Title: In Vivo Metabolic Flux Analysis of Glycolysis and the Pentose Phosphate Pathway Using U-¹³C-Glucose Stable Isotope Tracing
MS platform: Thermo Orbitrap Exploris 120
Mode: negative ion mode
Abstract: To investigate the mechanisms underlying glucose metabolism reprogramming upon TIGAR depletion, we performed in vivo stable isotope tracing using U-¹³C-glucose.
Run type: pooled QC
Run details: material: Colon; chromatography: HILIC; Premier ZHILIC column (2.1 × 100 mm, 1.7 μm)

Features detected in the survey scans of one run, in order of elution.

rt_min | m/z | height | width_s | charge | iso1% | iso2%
4.08 | 543.0612 | 1.3e5 | 2 | 1 | 26 | 25
4.08 | 680.1856 | 1.3e5 | 2 | 1 | 26 | -
4.08 | 549.1167 | 1.2e5 | 2 | 1 | 17 | 17
4.08 | 805.1995 | 1.1e5 | 2 | - | - | -
4.08 | 674.1308 | 1.0e5 | 2 | - | - | -
4.08 | 811.2544 | 9.2e4 | 2 | - | - | -
4.08 | 397.0068 | 8.7e4 | 6 | - | - | -
4.08 | 558.9766 | 7.1e4 | 2 | - | - | -
4.08 | 392.2005 | 6.7e4 | 2 | - | - | -
4.08 | 504.2628 | 5.9e4 | 4 | 1 | 34 | -
4.08 | 415.1136 | 5.7e4 | 2 | - | - | -
4.08 | 523.2704 | 3.8e4 | 2 | - | - | -
4.08 | 936.2704 | 3.6e4 | 2 | - | - | -
4.08 | 577.9502 | 3.0e4 | 2 | - | - | -
4.08 | 418.1828 | 2.8e5 | 3 | 1 | 21 | -
4.08 | 408.1153 | 2.3e5 | 2 | 1 | 21 | 22
4.08 | 402.0605 | 2.1e5 | 3 | 1 | 25 | 23
4.08 | 414.1703 | 1.7e5 | 2 | - | - | -
4.08 | 462.0580 | 1.7e5 | 2 | - | - | -
4.08 | 592.9266 | 1.7e5 | 2 | - | - | -
4.08 | 443.0636 | 1.6e5 | 2 | 1 | 24 | -
4.08 | 612.0889 | 1.4e5 | 2 | 1 | 42 | -
4.08 | 449.9481 | 1.2e5 | 2 | - | - | -
4.08 | 606.0343 | 1.2e5 | 2 | 1 | 54 | -
4.08 | 594.9229 | 1.2e5 | 2 | 1 | 46 | 20
4.08 | 577.1409 | 1.2e5 | 2 | 1 | 32 | 32
4.08 | 456.0029 | 1.1e5 | 2 | - | - | -
4.08 | 686.2401 | 1.1e5 | 2 | - | - | -
4.08 | 571.0861 | 1.0e5 | 2 | 1 | 33 | 40
4.08 | 612.9185 | 1.0e5 | 2 | - | - | -
4.08 | 438.0067 | 9.1e4 | 3 | 1 | 25 | 16
4.08 | 605.0359 | 9.0e4 | 2 | - | - | -
4.08 | 555.1711 | 8.9e4 | 2 | - | - | -
4.08 | 599.9797 | 8.8e4 | 2 | - | - | -
4.08 | 598.9815 | 8.7e4 | 2 | - | - | -
4.08 | 817.3096 | 8.4e4 | 1 | - | - | -
4.08 | 449.1181 | 8.0e4 | 2 | - | - | -
4.08 | 583.1949 | 7.9e4 | 2 | - | - | -
4.08 | 565.0310 | 7.4e4 | 2 | - | - | -
4.08 | 409.0791 | 7.0e4 | 3 | - | - | -
4.08 | 433.9740 | 7.0e4 | 2 | - | - | -
4.08 | 442.0657 | 7.0e4 | 2 | - | - | -
4.08 | 618.1435 | 6.9e4 | 2 | - | - | -
4.08 | 611.0911 | 6.9e4 | 2 | - | - | -
4.08 | 600.9782 | 6.3e4 | 2 | 1 | 53 | -
4.08 | 587.0711 | 5.2e4 | 2 | - | - | -
4.08 | 769.0049 | 5.1e4 | 2 | 1 | 68 | -
4.08 | 581.0170 | 4.1e4 | 2 | - | - | -
4.08 | 614.9159 | 3.7e4 | 2 | - | - | -
4.08 | 721.9488 | 3.2e4 | 2 | - | - | -
4.08 | 451.9451 | 3.1e4 | 2 | - | - | -
4.09 | 466.1233 | 2.5e5 | 3 | 1 | 15 | -
4.09 | 507.1498 | 1.7e5 | 3 | 1 | 21 | -
4.09 | 625.0281 | 1.5e5 | 2 | - | - | -
4.09 | 548.1764 | 1.4e5 | 3 | 1 | 21 | -
4.09 | 468.1123 | 1.3e5 | 2 | - | - | -
4.09 | 618.9735 | 1.0e5 | 2 | - | - | -
4.09 | 436.1128 | 9.5e4 | 3 | 1 | 17 | -
4.09 | 446.0838 | 9.4e4 | 2 | - | - | -
4.09 | 603.0000 | 9.1e4 | 2 | - | - | -
4.09 | 596.9452 | 9.1e4 | 2 | - | - | -
4.09 | 775.0598 | 7.5e4 | 2 | - | - | -
4.09 | 440.0292 | 7.2e4 | 2 | - | - | -
4.09 | 569.0698 | 6.1e4 | 2 | - | - | -
4.09 | 561.1671 | 4.7e4 | 2 | - | - | -
4.09 | 596.1155 | 4.6e4 | 2 | - | - | -
4.09 | 481.0195 | 4.5e4 | 2 | - | - | -
4.09 | 768.0066 | 3.9e4 | 2 | - | - | -
4.09 | 589.0631 | 3.8e4 | 2 | - | - | -
4.09 | 620.9711 | 3.6e4 | 2 | - | - | -
4.09 | 555.1128 | 3.4e4 | 2 | - | - | -
4.09 | 590.0606 | 3.4e4 | 2 | - | - | -
4.09 | 521.9830 | 3.4e4 | 15 | - | - | -
4.09 | 598.9434 | 3.1e4 | 2 | - | - | -
4.10 | 430.1103 | 4.8e4 | 2 | - | - | -
4.10 | 635.1970 | 3.7e4 | 2 | - | - | -
4.11 | 396.2178 | 1.8e5 | 4 | - | - | -
4.12 | 803.1013 | 2.3e5 | 2 | - | - | -
4.12 | 405.0962 | 1.8e5 | 2 | - | - | -
4.13 | 827.0703 | 3.0e5 | 2 | - | - | -
4.13 | 398.9812 | 2.1e5 | 2 | - | - | -
4.14 | 449.0331 | 2.4e5 | 2 | - | - | -
4.14 | 444.9837 | 2.0e5 | 2 | - | - | -
4.14 | 775.0422 | 2.9e5 | 7 | - | - | -
4.15 | 608.9900 | 2.5e5 | 6 | - | - | -
4.15 | 463.0126 | 2.0e5 | 5 | - | - | -
4.16 | 947.0311 | 2.3e5 | 6 | - | - | -
4.17 | 1003.5515 | 2.8e5 | 4 | - | - | -
4.17 | 480.0000 | 2.6e5 | 6 | - | - | -
4.17 | 646.9900 | 2.1e5 | 7 | - | - | -
4.18 | 690.9933 | 3.6e5 | 6 | - | - | -
4.18 | 509.0216 | 3.3e5 | 7 | - | - | -
4.18 | 815.0159 | 2.9e5 | 6 | - | - | -
4.18 | 390.0331 | 2.7e5 | 5 | - | - | -
4.18 | 606.7847 | 2.5e5 | 5 | - | - | -
4.18 | 694.0449 | 2.3e5 | 4 | - | - | -
4.18 | 699.0318 | 1.9e5 | 5 | - | - | -
4.18 | 919.9926 | 1.7e5 | 4 | - | - | -
4.19 | 398.9815 | 3.5e5 | 6 | - | - | -
4.19 | 857.0461 | 3.1e5 | 1 | - | - | -
